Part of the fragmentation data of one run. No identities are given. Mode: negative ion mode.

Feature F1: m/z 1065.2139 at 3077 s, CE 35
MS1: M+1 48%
strong (>30%): 419.7567 473.0916 474.4841 594.4049 889.6475 890.4883 940.2001 1021.5969 1030.7471
medium (5-30%): 299.1353 306.0265 431.6868 444.2144 449.1005 471.2762 588.1267 595.3585 703.9896 739.1920 772.1516 885.0659 893.1259 919.2555 935.3099 986.6316 1022.7157 1030.1138 1033.1078 1034.3356 1035.8145
weak (<5%): 795.1704

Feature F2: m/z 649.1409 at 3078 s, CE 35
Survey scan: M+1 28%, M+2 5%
strong (>30%): 472.3658 473.3646 616.3358 630.1927
medium (5-30%): 487.5051 489.0596 523.2794 569.5538 572.3700 586.2677 587.6301 588.3729 589.3963 598.4678 604.2540 605.3310 606.3547 618.3661 631.3399
weak (<5%): 233.1578 268.9995 284.0643 341.3113 360.0564 381.6893 403.3353 406.9628 418.6843 469.2094 505.2433 516.5976 555.2839 571.5198 607.2917 612.4219 617.0250

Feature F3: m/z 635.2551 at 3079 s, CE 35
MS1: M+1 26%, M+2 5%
strong (>30%): 491.2393 533.2851
medium (5-30%): 299.1343 573.3498
weak (<5%): 575.1174 593.2301

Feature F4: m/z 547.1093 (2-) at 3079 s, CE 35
strong (>30%): 269.1305 270.1306 415.2510 529.2708
medium (5-30%): 223.1557 253.0047 271.2856 276.9794 281.2561 310.4111 337.2355 342.9388 356.2304 379.3726 385.1080 394.9037 397.6587 404.3850 414.2187 417.1868 426.6396 453.0149 468.6340 471.3267 484.2902 487.3986 493.6505 501.0488 502.3339 505.2136 510.2242 512.4549 528.3698 531.3199 532.1545 917.4783

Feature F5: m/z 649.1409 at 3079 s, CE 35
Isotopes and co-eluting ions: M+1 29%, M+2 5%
strong (>30%): 472.3299 473.3456 588.4385 589.3427 605.5062 606.9728 616.4390 630.2969 631.4329
medium (5-30%): 299.1155 337.3806 357.0023 414.4962 449.2711 471.4547 487.3704 503.3678 545.1599 562.4014 572.2935 586.5029 587.3996 597.4731 598.1511 602.9069 604.4201 614.1060 615.7197 618.5796
weak (<5%): 336.1802 441.2379 463.3629 476.1777 479.2045 514.0312 517.4339

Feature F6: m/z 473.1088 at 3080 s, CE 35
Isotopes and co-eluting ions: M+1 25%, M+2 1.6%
strong (>30%): 268.0684 269.0842 413.1894
medium (5-30%): 311.1604
weak (<5%): 270.0657

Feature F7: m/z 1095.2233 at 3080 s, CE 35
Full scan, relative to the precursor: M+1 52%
strong (>30%): 919.6086 920.3186 921.2588
medium (5-30%): 417.3341 506.3754 563.8821 587.0300 827.5992 894.2130 941.2798 961.1973 1019.9231 1035.5294 1037.5031 1052.6876 1053.3733 1079.5597
weak (<5%): 399.1895 461.3194 474.3179 548.9420 605.3376 606.5017 629.3160 689.4403 773.5892 873.4330 921.9431 1034.0366 1054.7045 1055.5927

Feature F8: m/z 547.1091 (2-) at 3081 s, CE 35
strong (>30%): 269.1609 270.2033 351.4948 415.4474 471.4436 501.2042 528.3090
medium (5-30%): 227.1059 228.2711 253.1518 271.1201 275.2960 283.3003 299.0280 312.2615 324.1926 367.7220 398.6667 399.8318 408.2603 412.4977 417.2018 426.1373 427.3376 484.9853 486.2692 500.0718 503.0931 504.5366 524.3520 529.3516 531.1358 532.0474 538.3279 632.2110 675.2668

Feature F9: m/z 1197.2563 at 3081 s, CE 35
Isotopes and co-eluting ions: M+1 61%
strong (>30%): 605.2362 731.3810 865.0963 927.3649 1020.9927 1152.4374
medium (5-30%): 943.6473 1021.6294 1125.7262

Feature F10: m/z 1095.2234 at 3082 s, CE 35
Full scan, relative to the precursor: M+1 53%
strong (>30%): 920.2006 921.5669 1052.4198
medium (5-30%): 514.1718 546.3751 587.8241 605.1012 606.1913 634.5762 653.0629 678.5579 681.6119 959.5211 976.7355 1053.5658 1078.3029 1079.3970
weak (<5%): 365.2364 407.0053 505.3771 508.3245 618.6080 648.2983 662.2598 702.5784 815.1818 826.1873 901.6771 927.5255 935.1263 958.2271 1008.1956 1012.2816 1036.1622 1055.4114 1064.6415

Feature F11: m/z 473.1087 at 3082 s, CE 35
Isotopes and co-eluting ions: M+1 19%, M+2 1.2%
strong (>30%): 268.1088 269.0602 413.1214
medium (5-30%): 311.1486

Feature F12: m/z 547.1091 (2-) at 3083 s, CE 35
strong (>30%): 253.2289 269.1498 270.0464 271.0971 299.2218 415.0601 487.3076 502.8785 505.2917 519.3980
medium (5-30%): 229.2434 261.1909 283.3787 298.6034 326.3800 337.2929 344.7335 355.0598 365.8502 366.9764 371.3407 383.1846 385.3776 386.7488 395.1592 399.1560 403.3981 406.4115 446.3020 461.4022 501.1030 503.4891 512.0330 518.7751 527.3088 529.2556

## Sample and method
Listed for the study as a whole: Petroselinum crispum, blank sample
Instrument: LTQ-FT (Thermo Fisher Scientific)
Sample: cultivar: Paramount; tissue: shoot; organism: Petroselinum crispum
Project: LC-MS analysis of parsley
Accession: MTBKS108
